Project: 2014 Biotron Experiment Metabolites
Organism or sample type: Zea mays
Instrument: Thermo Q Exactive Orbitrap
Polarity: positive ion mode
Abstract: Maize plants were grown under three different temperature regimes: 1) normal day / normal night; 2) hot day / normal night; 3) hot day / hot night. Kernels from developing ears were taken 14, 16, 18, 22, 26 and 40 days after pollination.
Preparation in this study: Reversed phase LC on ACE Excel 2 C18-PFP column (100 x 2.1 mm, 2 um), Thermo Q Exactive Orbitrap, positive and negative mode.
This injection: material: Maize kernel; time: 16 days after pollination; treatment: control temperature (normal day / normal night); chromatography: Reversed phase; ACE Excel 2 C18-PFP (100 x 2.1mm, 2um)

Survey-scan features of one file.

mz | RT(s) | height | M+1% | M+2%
129.066 | 1023 | 1.3e5 | - | -
200.093 | 1023 | 4.1e5 | 10 | -
177.077 | 1023 | 2.0e5 | - | -
84.045 | 1023 | 5.3e5 | - | -
191.093 | 1023 | 4.2e5 | - | -
150.090 | 1023 | 2.4e5 | - | -
112.051 | 1023 | 1.8e5 | - | -
100.053 | 1023 | 1.4e5 | - | -
150.098 | 1023 | 1.4e5 | - | -
137.095 | 1023 | 1.4e5 | - | -
108.045 | 1023 | 9.7e4 | - | -
110.048 | 1024 | 1.6e6 | - | -
96.056 | 1024 | 1.5e6 | - | -
124.064 | 1024 | 7.8e5 | - | -
189.114 | 1024 | 6.0e5 | 12 | -
108.039 | 1024 | 1.9e5 | - | -
110.072 | 1024 | 5.1e5 | - | -
115.051 | 1024 | 2.8e5 | - | -
108.098 | 1024 | 2.5e5 | - | -
109.064 | 1024 | 5.7e5 | - | -
81.064 | 1024 | 1.2e5 | - | -
166.085 | 1025 | 2.7e5 | - | -
108.081 | 1025 | 2.7e5 | - | -
206.117 | 1025 | 1.6e6 | - | -
220.120 | 1025 | 9.9e5 | 13 | -
161.095 | 1025 | 3.7e5 | - | -
198.107 | 1025 | 1.7e5 | - | -
81.026 | 1025 | 1.2e5 | - | -
154.093 | 1025 | 7.0e5 | - | -
164.101 | 1025 | 1.7e5 | - | -
93.045 | 1026 | 4.1e5 | - | -
153.128 | 1026 | 2.8e5 | - | -
79.042 | 1026 | 5.7e5 | - | -
137.082 | 1026 | 5.5e5 | - | -
122.048 | 1026 | 5.0e5 | 11 | -
175.088 | 1026 | 3.5e5 | - | -
168.091 | 1026 | 2.8e5 | - | -
225.098 | 1026 | 2.4e5 | - | -
199.085 | 1026 | 2.0e5 | - | -
82.043 | 1026 | 2.0e5 | - | -
111.056 | 1026 | 1.2e6 | - | -
109.066 | 1026 | 4.2e5 | - | -
166.061 | 1026 | 3.4e5 | - | -
107.091 | 1026 | 1.7e5 | - | -
144.066 | 1026 | 1.6e5 | - | -
207.119 | 1026 | 1.5e5 | - | -
120.069 | 1027 | 2.9e5 | - | -
107.058 | 1027 | 1.8e5 | - | -
107.090 | 1027 | 1.1e5 | - | -
97.040 | 1027 | 3.0e5 | - | -
85.060 | 1027 | 2.3e5 | - | -
106.041 | 1027 | 1.1e5 | - | -
149.102 | 1027 | 1.1e5 | - | -
124.076 | 1027 | 2.3e5 | - | -
95.050 | 1028 | 1.5e5 | - | -
203.106 | 1028 | 1.5e5 | - | -
243.136 | 1028 | 1.3e6 | 12 | -
125.082 | 1028 | 1.0e6 | - | -
248.114 | 1028 | 2.2e5 | - | -
190.109 | 1028 | 1.2e6 | 10 | -
177.103 | 1028 | 1.2e6 | 7 | -
137.082 | 1028 | 7.6e5 | 6 | -
110.072 | 1028 | 6.7e5 | - | -
215.117 | 1028 | 5.9e5 | - | -
175.098 | 1028 | 5.5e5 | - | -
180.090 | 1028 | 4.6e5 | - | -
109.066 | 1028 | 3.3e5 | - | -
166.109 | 1028 | 3.0e5 | - | -
173.082 | 1028 | 2.5e5 | - | -
207.088 | 1028 | 2.1e5 | - | -
113.060 | 1028 | 1.6e5 | - | -
113.097 | 1028 | 1.5e5 | - | -
152.106 | 1028 | 1.3e5 | - | -
81.058 | 1028 | 1.2e5 | - | -
218.117 | 1028 | 1.1e5 | - | -
154.087 | 1028 | 1.1e5 | - | -
216.125 | 1028 | 1.1e5 | - | -
108.045 | 1028 | 8.9e4 | - | -
122.067 | 1029 | 1.2e5 | - | -
127.112 | 1029 | 1.2e5 | - | -
135.120 | 1030 | 3.4e5 | - | -
93.041 | 1030 | 2.6e5 | - | -
149.130 | 1030 | 2.1e5 | - | -
149.033 | 1030 | 2.4e5 | - | -
126.043 | 1030 | 1.5e5 | - | -
97.029 | 1030 | 1.4e5 | - | -
163.085 | 1030 | 1.3e5 | - | -
108.056 | 1031 | 1.1e6 | - | -
91.030 | 1031 | 1.0e6 | - | -
110.072 | 1031 | 5.4e5 | - | -
135.037 | 1031 | 4.0e5 | - | -
123.043 | 1031 | 3.8e5 | - | -
161.028 | 1031 | 2.2e5 | - | -
108.081 | 1031 | 1.7e5 | - | -
123.117 | 1031 | 1.1e5 | - | -
150.066 | 1031 | 1.2e6 | 6 | -
149.131 | 1031 | 2.9e5 | - | -
121.053 | 1031 | 1.7e5 | - | -
125.035 | 1031 | 1.6e5 | - | -
176.168 | 1031 | 1.4e5 | - | -
151.083 | 1031 | 1.4e5 | - | -
161.104 | 1031 | 2.1e5 | - | -
123.094 | 1031 | 1.1e5 | - | -
124.051 | 1031 | 1.1e5 | - | -
161.136 | 1032 | 2.5e5 | - | -
161.060 | 1032 | 2.2e5 | - | -
149.063 | 1032 | 2.1e5 | - | -
82.043 | 1032 | 1.4e5 | - | -
135.062 | 1032 | 4.0e5 | - | -
123.064 | 1032 | 1.2e5 | - | -
178.109 | 1032 | 1.1e5 | - | -
97.064 | 1032 | 1.0e5 | - | -
148.074 | 1032 | 4.0e5 | - | -
118.053 | 1032 | 1.9e5 | - | -
95.086 | 1032 | 1.4e5 | - | -
149.034 | 1033 | 2.2e5 | - | -
107.032 | 1033 | 1.6e5 | - | -
135.045 | 1033 | 1.6e5 | - | -
161.038 | 1033 | 9.4e4 | - | -
135.039 | 1033 | 4.4e5 | - | -
123.043 | 1033 | 2.4e5 | - | -
161.125 | 1033 | 9.5e4 | - | -
109.067 | 1033 | 9.2e4 | - | -
161.029 | 1034 | 2.4e5 | - | -
121.053 | 1034 | 1.7e5 | - | -
135.112 | 1034 | 1.7e5 | - | -
85.053 | 1034 | 1.2e5 | - | -
149.121 | 1034 | 9.5e4 | - | -
118.053 | 1034 | 2.4e5 | - | -
135.121 | 1034 | 4.7e5 | 7 | -
95.050 | 1034 | 3.0e5 | - | -
161.137 | 1034 | 2.8e5 | - | -
86.061 | 1035 | 8.7e4 | - | -
94.078 | 1035 | 1.4e5 | - | -
135.075 | 1035 | 6.6e5 | - | -
121.053 | 1035 | 1.9e5 | - | -
135.038 | 1036 | 3.9e5 | - | -
123.043 | 1036 | 2.1e5 | - | -
95.050 | 1038 | 2.6e5 | - | -
118.053 | 1038 | 2.3e5 | - | -
135.038 | 1038 | 4.2e5 | - | -
161.029 | 1039 | 2.3e5 | - | -
107.091 | 1039 | 9.3e4 | - | -
149.063 | 1039 | 1.4e5 | - | -
121.053 | 1041 | 1.7e5 | - | -
135.122 | 1042 | 3.6e5 | - | -
137.086 | 1042 | 2.9e5 | - | -
149.132 | 1042 | 1.6e5 | - | -
95.050 | 1042 | 2.5e5 | - | -
125.082 | 1042 | 9.7e4 | - | -
107.058 | 1043 | 9.4e4 | - | -
94.028 | 1043 | 1.6e5 | - | -
161.060 | 1043 | 1.5e5 | - | -
149.062 | 1043 | 1.4e5 | - | -
135.121 | 1043 | 4.1e5 | - | -
104.038 | 1044 | 4.1e5 | - | -
137.086 | 1044 | 2.5e5 | - | -
121.053 | 1044 | 2.1e5 | - | -
161.138 | 1044 | 1.7e5 | - | -
135.111 | 1044 | 1.3e5 | - | -
125.083 | 1044 | 1.1e5 | - | -
163.082 | 1044 | 8.9e4 | - | -
95.050 | 1045 | 2.5e5 | - | -
149.034 | 1045 | 2.1e5 | - | -
135.037 | 1045 | 3.3e5 | - | -
